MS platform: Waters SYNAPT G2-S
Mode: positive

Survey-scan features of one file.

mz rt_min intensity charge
207.101 3.48 5.3e2 -
123.080 3.48 5.3e2 -
423.174 3.48 5.3e2 -
125.059 3.48 5.3e2 -
169.061 3.48 5.1e2 -
192.066 3.48 5.1e2 -
161.096 3.48 5.0e2 -
174.055 3.48 5.0e2 -
161.132 3.48 5.0e2 -
205.086 3.48 4.8e2 -
281.150 3.48 4.8e2 -
189.089 3.48 4.6e2 -
223.109 3.48 4.6e2 -
168.079 3.48 4.6e2 -
182.046 3.48 4.6e2 -
125.096 3.48 4.4e2 -
255.086 3.48 4.4e2 -
193.086 3.48 4.3e2 -
183.043 3.50 2.6e3 -
285.101 3.50 2.6e3 -
209.128 3.50 2.6e3 -
154.049 3.50 2.5e3 -
202.053 3.50 2.4e3 -
217.119 3.50 2.2e3 -
175.108 3.50 2.1e3 -
192.032 3.50 2.0e3 -
157.098 3.50 1.8e3 -
463.086 3.50 1.5e3 -
122.060 3.50 1.5e3 -
287.055 3.50 1.5e3 -
124.075 3.50 1.5e3 -
228.053 3.50 1.4e3 -
122.025 3.50 1.3e3 -
163.112 3.50 1.3e3 -
193.049 3.50 1.2e3 -
124.112 3.50 1.2e3 -
245.151 3.50 1.1e3 -
152.034 3.50 1.1e3 -
300.107 3.50 1.1e3 -
156.065 3.50 1.0e3 -
238.143 3.50 1.0e3 -
330.081 3.50 9.4e2 -
259.165 3.50 9.2e2 -
310.130 3.50 9.0e2 -
147.116 3.50 8.6e2 -
177.091 3.50 8.4e2 -
123.117 3.50 8.4e2 -
138.091 3.50 8.0e2 -
283.139 3.50 7.1e2 -
317.098 3.50 6.9e2 -
175.074 3.50 6.0e2 -
179.082 3.50 5.6e2 -
201.125 3.50 5.5e2 -
113.071 3.50 5.4e2 -
139.039 3.50 5.1e2 -
153.054 3.50 5.0e2 -
115.054 3.50 4.9e2 -
279.095 3.50 4.7e2 -
114.055 3.50 4.6e2 -
265.154 3.50 4.5e2 -
276.125 3.50 4.3e2 -
138.022 3.53 1.6e3 -
116.107 3.53 1.1e3 -
223.060 3.53 9.8e2 -
208.061 3.53 7.2e2 -
144.387 3.53 6.2e2 -
253.154 3.53 6.0e2 -
229.119 3.53 5.8e2 -
200.092 3.53 5.1e2 -
206.082 3.53 4.8e2 -
181.049 3.53 4.4e2 -
215.118 3.55 2.6e3 -
187.123 3.55 2.1e3 -
435.128 3.55 1.4e3 -
389.122 3.55 9.7e2 -
144.416 3.55 8.3e2 -
160.112 3.55 6.2e2 -
159.029 3.55 4.9e2 -
114.091 3.55 4.4e2 -
241.069 3.56 1.2e3 -
322.092 3.56 8.0e2 -
326.087 3.58 2.6e3 1
150.055 3.58 2.5e3 1
139.050 3.58 1.4e3 -
144.367 3.58 8.4e2 -
144.380 3.58 6.5e2 -
184.061 3.58 5.8e2 -
144.408 3.58 5.6e2 -
121.040 3.58 5.4e2 -
343.160 3.58 5.2e2 -
137.070 3.58 4.5e2 -
334.112 3.58 4.4e2 -
196.083 3.60 1.5e3 -
238.092 3.60 6.8e2 -
144.423 3.60 5.5e2 -
428.188 3.60 4.7e2 -
168.088 3.60 4.4e2 -
180.138 3.62 9.9e2 -
222.098 3.62 7.3e2 -
144.360 3.62 6.0e2 -
316.101 3.62 5.1e2 -
416.263 3.63 1.0e3 -
109.101 3.63 7.8e2 -
151.111 3.63 5.9e2 -
241.111 3.63 5.7e2 -
208.132 3.63 4.4e2 -
239.139 3.65 1.7e3 1
179.118 3.65 1.5e3 -
134.096 3.65 1.2e3 1
309.178 3.65 1.2e3 1
182.058 3.65 1.1e3 1
144.427 3.65 5.5e2 -
144.404 3.65 5.1e2 -
144.392 3.65 4.9e2 -
144.432 3.67 4.7e2 -
163.124 3.67 4.7e2 -
144.373 3.68 1.1e3 -
144.400 3.68 5.9e2 -
242.186 3.75 2.1e3 -
165.103 3.75 1.1e3 -
144.370 3.75 6.6e2 -
130.122 3.77 4.8e2 -
183.114 3.80 6.7e2 -
138.102 3.80 6.6e2 -
175.123 3.82 5.0e2 -
171.149 3.83 2.3e3 -
171.077 3.83 4.4e2 -
143.118 3.83 4.3e2 -
100.076 3.85 6.5e2 -
751.097 3.88 1.6e3 -
120.102 3.88 1.2e3 -
225.124 3.88 6.4e2 -
276.158 3.88 4.7e2 -
752.087 3.88 4.4e2 -
502.063 3.88 4.3e2 -
102.091 3.88 4.3e2 -
209.128 3.90 1.3e3 -
628.074 3.90 8.4e2 -
180.102 3.90 7.4e2 -
145.133 3.92 1.2e3 -
284.331 3.92 7.9e2 -
152.071 3.92 7.4e2 -
170.064 3.92 7.1e2 -
128.107 3.92 6.8e2 -
274.119 3.94 1.7e3 1
230.128 3.94 8.5e2 -
120.044 3.94 5.6e2 -
280.165 3.94 5.3e2 -
108.044 3.94 4.6e2 -
218.139 3.97 1.1e3 -
407.091 3.97 7.6e2 -
163.969 3.97 7.6e2 -
532.107 3.97 5.7e2 -
157.064 3.97 5.4e2 -
332.133 3.99 1.5e3 -
334.337 3.99 4.9e2 -
197.128 3.99 4.4e2 -
211.108 4.00 1.7e3 1
361.365 4.00 7.8e2 -
305.303 4.02 8.4e2 1
168.149 4.02 6.2e2 -
346.222 4.04 1.8e3 1
114.091 4.04 1.1e3 -
813.599 4.04 6.6e2 1
688.580 4.04 5.3e2 1
183.112 4.04 4.4e2 -
751.092 4.07 2.5e3 1
254.161 4.07 1.9e3 -
288.983 4.07 1.2e3 -
279.134 4.07 8.6e2 1
133.032 4.07 7.0e2 -
398.031 4.07 4.8e2 -
395.023 4.07 4.4e2 -
773.075 4.08 1.8e3 1
148.097 4.10 1.9e3 1
260.149 4.10 1.9e3 1
150.057 4.10 1.0e3 -
341.106 4.10 6.4e2 -
124.112 4.10 5.5e2 -
330.059 4.10 4.3e2 -
206.117 4.12 7.7e2 -
136.039 4.12 7.4e2 -
212.103 4.12 5.2e2 -
253.032 4.12 4.9e2 -
305.185 4.12 4.9e2 -
133.076 4.14 1.4e3 1
220.118 4.14 1.3e3 -
187.075 4.14 1.1e3 -
437.104 4.14 1.0e3 -
562.118 4.14 9.4e2 -
120.045 4.14 6.9e2 -
303.071 4.14 6.1e2 -
812.147 4.14 5.0e2 -
174.112 4.15 2.2e3 -
789.051 4.15 2.0e3 -
288.992 4.15 1.2e3 -
262.165 4.15 7.4e2 -
202.107 4.15 6.9e2 -
319.197 4.15 6.1e2 -
791.046 4.15 5.3e2 -
539.020 4.17 2.3e3 -
163.977 4.17 1.3e3 -
204.123 4.17 1.1e3 -
451.962 4.17 9.4e2 -
127.023 4.17 8.3e2 -
541.017 4.17 7.6e2 -
188.129 4.17 4.6e2 -
444.161 4.19 1.3e3 1
341.026 4.19 1.0e3 -
326.948 4.19 9.1e2 -
308.923 4.19 6.6e2 -
427.136 4.19 5.4e2 -
473.083 4.19 5.4e2 -
378.058 4.19 5.4e2 -
483.136 4.19 5.3e2 -
625.850 4.20 2.6e3 -
529.872 4.20 2.0e3 -
126.103 4.20 1.2e3 -
388.939 4.20 1.2e3 -
788.821 4.20 9.6e2 -
368.897 4.20 5.7e2 -
296.029 4.20 4.8e2 -
821.804 4.22 2.1e3 -
723.827 4.22 1.9e3 -
823.799 4.22 1.5e3 -
179.982 4.22 1.4e3 -
464.878 4.22 1.2e3 -
725.822 4.22 7.1e2 -
416.015 4.22 6.8e2 -
212.068 4.22 6.6e2 -
682.869 4.22 5.5e2 -
747.871 4.22 4.8e2 -
227.967 4.22 4.4e2 -
346.878 4.22 4.4e2 -
660.830 4.24 2.2e3 -
378.982 4.24 2.2e3 1
225.970 4.24 2.0e3 -
760.809 4.24 1.2e3 -
715.853 4.24 1.2e3 -
392.905 4.24 1.0e3 -
780.846 4.24 9.3e2 -
482.119 4.24 8.1e2 -
617.875 4.24 7.5e2 -
307.045 4.24 7.3e2 -
662.829 4.24 7.0e2 -
734.858 4.24 6.4e2 -
421.921 4.24 5.8e2 -
294.929 4.24 5.8e2 -
237.987 4.24 5.4e2 -
782.842 4.24 5.4e2 -
323.949 4.24 4.3e2 -
205.929 4.24 4.3e2 -
176.875 4.26 1.8e3 -
669.866 4.26 1.0e3 -
717.851 4.26 6.8e2 -
250.984 4.26 4.9e2 -
619.874 4.26 4.8e2 -
829.732 4.26 4.5e2 -
597.836 4.27 1.7e3 1
499.860 4.27 8.0e2 -
375.935 4.27 6.8e2 -
697.812 4.27 5.5e2 -
671.863 4.27 4.4e2 -
267.110 4.29 2.5e3 -
451.112 4.29 6.8e2 -
764.732 4.29 6.1e2 -
512.872 4.29 4.6e2 -
766.730 4.29 4.6e2 -
293.030 4.31 8.1e2 -
265.111 4.35 1.9e3 -
793.791 4.37 9.0e2 -
642.818 4.37 7.3e2 -
482.117 4.37 6.0e2 -
730.795 4.39 6.9e2 -
140.936 4.39 5.8e2 -
666.755 4.39 5.5e2 -
364.901 4.39 5.4e2 -
610.850 4.39 5.0e2 -
238.914 4.42 2.1e3 -
828.766 4.42 1.2e3 1
435.870 4.42 4.5e2 -
571.887 4.54 9.0e2 -
597.903 4.54 8.7e2 -
697.878 4.54 7.0e2 -
671.861 4.54 6.3e2 -
764.738 4.54 5.2e2 -
512.873 4.54 5.0e2 -
599.906 4.54 4.6e2 -
821.804 4.56 2.4e3 -
179.982 4.56 2.3e3 -
562.853 4.56 2.0e3 -
464.877 4.56 1.6e3 -
401.951 4.56 9.7e2 -
375.935 4.56 9.6e2 -
303.974 4.56 8.6e2 -
669.861 4.56 8.0e2 -
207.996 4.56 5.1e2 -
378.982 4.58 1.9e3 1
627.848 4.58 1.6e3 -
790.814 4.58 1.1e3 -
725.828 4.58 7.4e2 -
338.933 4.58 6.8e2 -
216.976 4.58 5.7e2 -
284.329 4.58 4.6e2 -
368.968 4.60 1.6e3 -
250.035 4.60 1.4e3 -
788.821 4.60 1.1e3 -
368.899 4.60 9.9e2 -
242.078 4.60 8.8e2 -
286.122 4.60 6.4e2 -
531.936 4.60 6.4e2 -
370.966 4.60 5.7e2 -
652.886 4.62 1.3e3 -
267.110 4.62 1.0e3 1
777.901 4.62 8.3e2 -
262.166 4.62 7.0e2 -
815.850 4.62 6.1e2 1
279.110 4.62 5.6e2 -
531.870 4.62 4.8e2 -
328.946 4.62 4.5e2 -
288.014 4.62 4.5e2 -
182.058 4.64 1.1e3 -
815.860 4.64 6.0e2 1
122.071 4.64 4.7e2 -
703.991 4.64 4.3e2 -
489.917 4.66 1.5e3 -
212.079 4.66 9.1e2 -
164.071 4.66 7.9e2 -
694.841 4.66 6.1e2 -
779.899 4.66 4.7e2 -
164.995 4.66 4.4e2 -
694.908 4.66 4.3e2 -
326.948 4.67 1.9e3 -
340.102 4.67 1.4e3 -
145.050 4.67 9.7e2 -
654.883 4.67 7.7e2 -
378.058 4.67 7.4e2 -
239.139 4.67 6.7e2 -
483.137 4.67 6.3e2 -
364.042 4.67 4.6e2 -
241.154 4.69 2.0e3 1
427.135 4.69 1.8e3 1
444.162 4.69 1.7e3 1
827.004 4.69 1.5e3 -
130.086 4.69 1.5e3 -
288.991 4.69 1.4e3 -
576.974 4.69 1.2e3 -
614.933 4.69 8.2e2 -
104.070 4.69 7.2e2 -
458.178 4.69 6.2e2 -
212.103 4.69 5.9e2 -
817.853 4.69 4.8e2 -
539.020 4.71 2.5e3 1
204.134 4.71 2.4e3 1
163.978 4.71 2.0e3 -
451.962 4.71 1.7e3 1
360.362 4.71 1.7e3 1
144.102 4.71 1.6e3 -
701.989 4.71 1.3e3 1
341.027 4.71 1.3e3 1
337.089 4.71 1.3e3 -
251.036 4.71 1.2e3 -
376.050 4.71 1.0e3 1
141.066 4.71 9.7e2 -
158.093 4.71 8.1e2 -
491.913 4.71 6.5e2 -
303.070 4.71 5.0e2 -
305.304 4.71 4.5e2 -
108.011 4.72 2.4e3 -
789.049 4.72 1.3e3 -
293.063 4.72 9.6e2 -
501.063 4.72 9.3e2 -
325.140 4.72 7.9e2 -
206.102 4.72 6.7e2 -
829.001 4.72 5.0e2 -
111.055 4.72 4.6e2 -
215.118 4.72 4.4e2 -
213.098 4.74 1.7e3 -
271.060 4.74 1.7e3 -
127.039 4.74 1.6e3 -
511.900 4.74 1.5e3 -
398.034 4.74 7.5e2 -
811.031 4.74 7.4e2 -
228.145 4.74 6.8e2 -
311.159 4.74 6.7e2 -
848.987 4.74 6.7e2 -
285.155 4.74 6.4e2 -
310.971 4.74 5.5e2 -
773.075 4.74 5.2e2 -
271.140 4.74 4.5e2 -
495.925 4.76 1.2e3 -
674.870 4.76 1.0e3 -
350.927 4.76 9.2e2 -
273.018 4.76 7.2e2 -
705.380 4.76 6.3e2 -
245.149 4.76 5.8e2 -
523.044 4.76 4.8e2 -
304.300 4.78 2.0e3 -
325.053 4.78 1.0e3 -
148.004 4.78 9.8e2 -
